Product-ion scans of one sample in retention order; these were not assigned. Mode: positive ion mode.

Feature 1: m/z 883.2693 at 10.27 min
M/Z	rel_int
883.2750	100
865.7400	2
851.7161	1
782.5656	1
613.8911	2
612.8907	6
611.8828	10
610.8770	9
600.4797	1
581.8314	4
580.8331	9
579.8218	17
578.8179	15
577.8124	1

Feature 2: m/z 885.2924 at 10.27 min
M/Z	rel_int
885.2894	100
868.7456	6
867.8300	11
866.8232	8
613.8972	7
612.8832	18
612.5078	4
581.8309	19
580.8276	31
576.5032	6
575.5016	4
564.5054	8
563.5051	8
264.2672	3

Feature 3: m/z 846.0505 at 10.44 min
M/Z	rel_int
829.7327	57
758.5870	90
575.4993	100
574.5028	37
573.5013	54
573.4778	52
549.4984	28
549.4749	40
548.4783	20
547.4919	15
547.4557	31
369.3560	40
264.2609	11
239.2420	14

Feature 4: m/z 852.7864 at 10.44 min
M/Z	rel_int
852.7878	100
835.7393	1
817.6783	3
581.5307	7
580.5282	9
579.5169	16
578.5107	19
577.5076	12
576.5067	4
554.5107	3
553.5041	6
552.5014	8
551.4942	6
550.4934	2

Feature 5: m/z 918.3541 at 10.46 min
M/Z	rel_int
918.3503	84
915.4214	5
615.8949	8
615.5212	6
614.8981	34
613.8901	100
612.8842	35
611.9224	6

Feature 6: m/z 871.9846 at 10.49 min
M/Z	rel_int
855.7636	21
853.8566	12
784.5613	17
601.5253	50
601.5052	66
600.5247	23
599.5087	100
598.4766	38
576.5215	25
575.5527	20
575.5067	69
575.4803	12
574.5110	20
573.5026	44

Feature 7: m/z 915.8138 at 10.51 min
M/Z	rel_int
915.8120	27
913.4202	2
614.8937	6
613.8910	42
612.8846	89
611.8779	100
610.8716	28
609.8675	2

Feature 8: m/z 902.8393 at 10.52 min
M/Z	rel_int
885.7836	54
867.7678	11
629.5438	33
628.5390	23
627.5343	7
605.5420	54
604.5389	49
603.5271	100
602.5230	89
601.5198	34
579.5260	23
578.5228	25
577.5153	19
576.5068	10

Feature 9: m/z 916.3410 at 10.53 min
M/Z	rel_int
916.3397	100
913.4200	1
614.8933	4
613.8921	26
612.8867	56
611.8796	59
610.8752	8

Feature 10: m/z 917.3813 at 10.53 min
M/Z	rel_int
914.4227	2
614.8969	11
613.8932	75
612.8858	100
611.8806	17

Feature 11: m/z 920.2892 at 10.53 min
M/Z	rel_int
616.9042	4
615.8993	100
614.8968	83
613.8940	33

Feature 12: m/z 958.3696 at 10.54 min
M/Z	rel_int
958.3761	100
956.8342	1
956.7703	2
612.8958	1
102.1282	2
88.1133	3
59.0634	3

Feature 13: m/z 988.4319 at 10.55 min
M/Z	rel_int
988.4312	100
971.7956	1
930.7645	1
906.7662	14
905.7861	1
905.7458	1
643.5641	1
88.1129	11

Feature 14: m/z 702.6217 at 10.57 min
M/Z	rel_int
702.6139	77
383.3680	100
381.3525	18
369.3496	8
147.1167	2

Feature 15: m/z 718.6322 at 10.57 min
M/Z	rel_int
718.6344	100
701.6037	5
398.3820	3
396.3706	4
373.3654	14
372.3613	48
371.3568	71
370.3538	45
369.3494	14
289.2743	3
246.2334	2
184.0718	3
161.1295	2
147.1210	2

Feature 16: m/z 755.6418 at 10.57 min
M/Z	rel_int
755.6484	100
753.2437	3
697.5826	3
696.5869	27
614.5663	3
410.3893	3
369.3549	9
369.3401	9
59.0622	12

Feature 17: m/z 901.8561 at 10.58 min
M/Z	rel_int
884.7789	33
866.7682	8
628.5380	46
627.5333	21
604.5378	24
603.5345	12
602.5228	59
601.5198	31
578.5223	100
577.5192	63
576.5040	8
339.2897	7
313.2728	6
289.2525	8

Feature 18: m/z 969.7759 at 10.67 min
M/Z	rel_int
969.7668	100
909.7908	16
884.7776	4
691.6258	71
690.6184	23
370.3554	25
369.3515	36
296.1814	8
280.1619	31
279.1592	78
206.0906	4
205.0849	15
149.0230	10
59.0622	8

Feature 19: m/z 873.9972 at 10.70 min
M/Z	rel_int
856.7549	25
856.7056	19
813.7734	25
786.5776	21
758.6055	36
758.5569	19
602.5092	28
601.5145	49
600.5100	18
599.5141	18
577.5230	39
576.5098	100
575.5138	69
574.4998	43

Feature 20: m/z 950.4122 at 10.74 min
M/Z	rel_int
950.4108	100
646.9529	4
645.9495	39
644.9429	4
614.9006	2
613.8914	20
612.8832	2

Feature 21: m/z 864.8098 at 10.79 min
M/Z	rel_int
864.7978	100
847.7499	1
605.5461	3
593.5457	2
591.5345	26
579.5337	2
577.5236	18
565.5204	16
563.5071	5
551.4942	2
549.4958	1

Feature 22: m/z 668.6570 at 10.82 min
M/Z	rel_int
371.3585	74
370.3553	100
369.3515	42
161.1314	2
147.1160	2

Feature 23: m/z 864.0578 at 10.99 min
M/Z	rel_int
846.8017	17
604.5386	11
603.5313	4
592.5723	12
591.5701	6
590.5584	22
589.5559	11
578.5178	4
576.5065	4
566.5593	15
565.5569	9
564.5415	100
563.5403	44
562.5323	3

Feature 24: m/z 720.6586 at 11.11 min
M/Z	rel_int
720.6622	65
703.7441	4
661.1503	6
579.5368	10
397.3813	100
369.3517	44
351.2295	2
243.2130	2
161.1327	2

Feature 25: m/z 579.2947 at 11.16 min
M/Z	rel_int
579.2917	18
301.1417	100

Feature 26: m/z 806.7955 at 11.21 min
M/Z	rel_int
806.7965	100
789.8336	3
789.7921	7
757.8040	5
747.4805	3
744.4598	3
743.4641	3
561.5784	2
561.5508	7
547.5645	2
535.5463	45
533.5290	43
507.5117	14
184.0727	15

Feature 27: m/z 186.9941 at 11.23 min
M/Z	rel_int
186.9951	53
169.9632	22
169.0941	7
145.9652	14
145.0977	12
128.0920	3
127.9555	26
127.1155	5
113.9786	6
104.9934	100
95.0831	3
88.1143	8
88.0266	7
85.9476	5

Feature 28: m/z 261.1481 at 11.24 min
M/Z	rel_int
242.9744	30
226.1798	19
220.0200	19
201.9254	27
201.0543	36
201.0118	90
160.0223	56
160.0004	32
141.0063	23
140.0000	38
118.9632	21
99.9786	19
98.9739	100
97.9973	19

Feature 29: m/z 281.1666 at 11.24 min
M/Z	rel_int
281.1638	23
207.0907	18
206.0897	8
205.0860	3
151.0278	100
150.0261	82
149.0229	56
123.0329	3
122.0320	3
121.0274	3

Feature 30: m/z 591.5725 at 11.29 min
M/Z	rel_int
591.5720	100
589.6720	1
574.4062	3
531.8880	1
531.2385	1
531.1975	1
531.1719	1
309.0493	1
301.1371	1
248.2104	1
133.0878	1
71.0866	1

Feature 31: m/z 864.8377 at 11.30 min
M/Z	rel_int
864.8287	100
847.8106	12
806.5766	1
619.6008	6
605.5504	2
593.5859	23
591.5693	50
577.5201	9
565.5518	50
563.5440	7
549.4879	4

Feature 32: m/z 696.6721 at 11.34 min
M/Z	rel_int
637.1662	5
636.9293	3
581.5453	65
579.5152	6
397.3948	12
397.3778	22
369.3539	100
368.1763	5
328.2255	4
327.2265	5
233.2228	4
203.1806	3
161.1325	4
149.1335	4

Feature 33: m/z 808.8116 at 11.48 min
M/Z	rel_int
808.8143	91
791.7963	3
773.8002	2
773.6019	2
757.5858	5
749.5094	9
721.4874	3
625.5205	7
563.5792	4
535.5451	100
257.2467	2
184.0728	9

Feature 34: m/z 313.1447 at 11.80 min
M/Z	rel_int
313.1449	88
295.2222	3
281.2486	3
269.0338	33
239.0677	3
230.9380	2
226.9870	13
212.1285	3
205.0851	30
195.0040	3
187.0307	8
149.0224	100
105.0287	18
91.0547	69

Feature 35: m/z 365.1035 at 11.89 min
M/Z	rel_int
330.2502	13
320.9762	20
320.2961	100
304.9579	10
300.8892	6
282.9582	5
279.1544	6
263.0173	17
205.0909	5
205.0821	4
203.0521	5
149.0233	21
128.9527	5
88.1129	12

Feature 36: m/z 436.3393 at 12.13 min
M/Z	rel_int
436.3417	100
419.3165	22
395.1034	12
391.2869	18
377.1263	62
375.9762	4
354.2746	5
264.9677	4
261.0424	15
235.0627	6
217.0548	9
149.0235	20
113.0592	3
88.1128	7

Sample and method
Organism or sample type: Mus musculus
Time: 16 weeks of age
Material: plasma
Strain: C57BL/6
Treatment: control diet
Data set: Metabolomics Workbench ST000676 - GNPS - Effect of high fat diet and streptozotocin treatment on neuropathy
